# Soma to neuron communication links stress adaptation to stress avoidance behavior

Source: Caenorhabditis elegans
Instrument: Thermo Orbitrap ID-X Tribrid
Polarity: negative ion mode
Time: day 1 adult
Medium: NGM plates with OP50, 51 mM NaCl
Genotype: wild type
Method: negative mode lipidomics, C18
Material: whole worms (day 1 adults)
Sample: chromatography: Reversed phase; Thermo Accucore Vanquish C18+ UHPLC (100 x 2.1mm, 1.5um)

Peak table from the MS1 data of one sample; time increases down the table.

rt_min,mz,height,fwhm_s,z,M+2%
14.86,572.432,2.9e5,8,1,-
14.86,682.599,2.4e5,8,-,-
14.86,814.594,6.1e4,9,-,-
14.86,314.010,5.5e4,17,-,-
14.86,405.249,4.7e4,66,-,-
14.89,796.546,1.1e5,6,-,-
14.89,844.546,9.8e4,6,-,-
14.89,828.612,9.2e4,8,-,-
14.89,641.555,6.5e4,12,-,-
14.91,704.523,3.8e5,8,1,-
14.91,677.529,8.9e4,18,-,-
14.91,800.580,8.3e4,11,-,-
14.94,758.560,2.8e5,9,1,-
14.94,674.512,2.7e5,8,-,-
14.94,812.579,2.2e5,9,1,-
14.94,377.218,1.2e5,143,-,-
14.94,874.556,9.6e4,8,-,-
14.94,775.572,7.6e4,6,-,-
14.94,591.338,7.1e4,91,-,-
14.94,716.530,6.9e4,6,-,-
14.94,839.560,5.1e4,6,-,-
14.94,416.200,4.9e4,26,-,-
14.96,776.580,3.8e5,8,1,-
14.96,812.542,2.9e5,11,1,-
14.96,640.552,1.5e5,14,-,-
14.96,927.674,1.1e5,6,-,-
14.96,1462.085,8.5e4,6,-,-
14.96,331.212,5.1e4,29,-,-
14.96,479.250,4.5e4,43,-,-
14.99,820.606,2.7e5,9,1,-
14.99,847.653,2.3e5,8,1,52
14.99,808.546,1.5e5,11,-,-
14.99,598.516,1.0e5,8,-,-
14.99,580.531,7.9e4,11,-,-
14.99,474.242,5.3e4,34,-,-
14.99,463.328,5.0e4,47,-,-
15.01,816.575,1.9e5,9,1,-
15.01,649.503,5.4e4,8,-,-
15.01,551.307,4.8e4,15,-,-
15.01,362.190,4.7e4,12,-,-
15.04,850.557,1.7e5,8,1,-
15.04,529.301,5.2e4,12,-,-
15.04,376.169,5.0e4,34,-,-
15.04,346.159,4.5e4,35,-,-
15.06,672.578,2.8e5,8,1,-
15.06,612.557,1.8e5,8,1,-
15.06,383.207,8.0e4,347,-,-
15.06,834.559,7.9e4,11,-,-
15.06,371.134,5.5e4,40,-,-
15.06,447.187,5.5e4,27,-,-
15.09,748.386,2.5e5,6,-,-
15.09,899.646,1.6e5,11,1,-
15.09,577.323,4.9e4,12,-,-
15.09,448.227,4.6e4,20,-,-
15.09,314.010,4.4e4,9,-,-
15.11,745.538,1.8e5,8,-,-
15.14,319.176,1.2e5,725,-,-
15.14,776.559,1.1e5,12,-,-
15.14,395.389,8.8e4,6,-,-
15.14,280.236,6.1e4,73,-,-
15.14,719.314,5.4e4,21,-,-
15.16,832.547,3.1e5,8,1,-
15.16,851.676,1.4e5,8,-,-
15.16,896.637,1.0e5,12,-,-
15.16,330.164,7.5e4,36,-,-
15.16,411.202,5.6e4,62,-,-
15.16,349.186,5.2e4,190,-,-
15.19,774.564,1.0e5,6,-,-
15.19,842.590,7.6e4,8,-,-
15.19,383.316,5.3e4,32,-,-
15.19,334.159,5.2e4,52,-,-
15.19,587.307,5.0e4,21,-,-
15.19,257.239,4.7e4,27,-,-
15.22,691.564,3.2e5,9,1,-
15.22,637.505,1.9e5,15,1,-
15.22,801.645,1.8e5,8,-,-
15.22,777.624,1.5e5,6,-,-
15.22,815.570,1.4e5,6,-,-
15.22,769.580,1.3e5,8,-,-
15.22,655.587,1.2e5,6,-,-
15.22,432.232,7.4e4,161,-,-
15.24,780.554,2.4e5,8,1,-
15.24,485.275,7.6e4,167,-,-
15.24,395.192,6.4e4,26,-,-
15.24,507.244,6.3e4,140,-,-
15.24,425.218,4.7e4,11,-,-
15.27,742.539,4.0e5,9,1,-
15.27,929.656,3.3e5,14,1,24
15.27,814.596,2.2e5,9,1,-
15.27,743.605,9.2e4,6,-,-
15.27,815.544,8.2e4,12,-,-
15.27,704.510,6.5e4,6,-,-
15.29,613.486,2.0e5,6,-,-
15.29,840.610,1.3e5,9,-,-
15.29,427.270,7.2e4,17,-,-
15.29,823.609,6.7e4,9,-,-
15.32,820.606,2.2e5,9,-,-
15.32,838.557,1.4e5,14,1,-
15.32,833.610,1.3e5,6,-,-
15.32,850.629,1.2e5,12,-,-
15.32,1489.103,8.8e4,6,-,-
15.32,301.093,7.5e4,23,-,-
15.32,573.291,6.2e4,73,-,-
15.32,773.588,5.8e4,9,-,-
15.34,812.542,1.5e5,6,1,-
15.34,457.244,1.1e5,586,-,-
15.34,302.169,4.6e4,14,-,-
15.37,908.637,2.6e5,8,1,-
15.37,887.682,1.5e5,6,1,-
15.37,928.625,1.5e5,8,-,-
15.37,859.650,9.2e4,6,-,-
15.37,899.696,6.9e4,24,-,-
15.37,513.307,6.2e4,29,-,-
15.37,427.343,5.3e4,24,-,-
15.37,577.286,4.9e4,40,-,-
15.37,485.312,4.6e4,26,-,-
15.39,817.643,1.6e5,11,-,-
15.39,524.512,1.1e5,6,-,-
15.39,772.586,9.8e4,8,-,-
15.39,690.494,5.2e4,6,-,-
15.39,411.238,4.7e4,32,-,-
15.39,371.134,4.7e4,53,-,-
15.39,281.103,4.4e4,38,-,-
15.42,624.557,2.9e5,8,1,-
15.42,325.311,5.7e4,126,-,-
15.42,300.153,4.7e4,24,-,-
15.44,789.539,1.2e5,8,-,-
15.44,739.547,9.4e4,6,-,-
15.44,311.113,6.2e4,38,-,-
15.44,447.187,5.7e4,46,-,-
15.44,467.374,5.6e4,78,-,-
15.44,369.228,4.8e4,76,-,-
15.44,448.227,4.7e4,15,-,-
15.44,476.258,4.6e4,38,-,-
15.47,1484.107,1.7e5,6,1,-
15.47,1476.077,1.3e5,6,-,-
15.47,493.265,1.0e5,55,-,-
15.47,371.280,9.7e4,26,-,-
15.47,776.580,6.5e4,6,-,-
15.47,321.192,6.4e4,21,-,-
15.47,575.344,5.8e4,44,-,-
15.47,529.301,5.3e4,24,-,-
15.47,519.317,4.5e4,24,-,-
15.47,453.234,4.5e4,27,-,-
15.49,773.617,3.3e5,8,1,-
15.49,830.590,2.0e5,8,-,-
15.49,612.557,1.8e5,6,-,-
15.49,311.186,1.3e5,174,-,-
15.49,391.233,6.1e4,17,-,-
15.49,890.549,5.5e4,8,-,-
15.49,573.328,5.1e4,20,-,-
15.49,345.119,4.9e4,15,-,-
15.49,469.244,4.6e4,11,-,-
15.49,507.281,4.6e4,20,-,-
15.52,555.536,3.9e5,8,1,-
15.52,802.640,3.9e5,8,1,-
15.52,865.636,1.6e5,8,-,-
15.52,1416.081,1.1e5,6,-,-
15.52,461.203,1.0e5,288,-,-
15.52,719.314,6.0e4,26,-,-
15.52,334.159,5.4e4,70,-,-
15.52,331.213,4.9e4,12,-,-
15.52,589.286,4.5e4,14,-,-
15.52,258.106,4.4e4,12,-,-
15.52,491.213,4.4e4,9,-,-
15.54,770.531,1.7e5,6,-,-
15.54,561.328,5.8e4,29,-,-
15.57,771.635,1.4e5,6,1,-
15.57,798.601,8.0e4,8,1,-
15.57,395.192,7.4e4,68,-,-
15.57,289.998,4.7e4,43,-,-
15.60,898.653,1.1e5,12,1,-
15.60,842.626,8.6e4,6,-,-
15.60,896.637,8.6e4,6,-,-
15.60,864.573,6.9e4,8,-,-
15.62,729.588,3.6e5,8,1,-
15.62,818.627,1.6e5,9,1,-
15.62,954.640,1.4e5,11,1,-
15.62,773.589,9.1e4,8,-,-
15.62,859.626,5.3e4,12,-,-
15.65,766.575,4.0e5,11,1,-
15.65,365.267,9.5e4,12,-,-
15.65,928.625,7.6e4,6,-,-
15.65,337.236,5.9e4,9,-,-
15.67,625.505,3.2e5,14,1,-
15.67,856.643,1.3e5,8,1,-
15.70,313.078,3.7e5,6,-,-
15.70,297.047,1.2e5,6,-,-
15.70,775.551,5.0e4,6,-,-
15.72,624.557,2.7e5,9,-,-
15.72,716.510,1.2e5,8,1,-
15.72,800.580,1.2e5,6,-,-
15.72,910.653,9.4e4,6,-,-
15.75,967.695,3.0e5,8,1,-
15.75,802.596,2.7e5,9,1,-
15.75,791.555,9.7e4,8,-,-
15.75,800.361,7.0e4,6,-,-
15.75,289.093,6.7e4,70,-,-
15.75,681.586,5.4e4,6,-,-
15.75,309.280,5.4e4,12,-,-
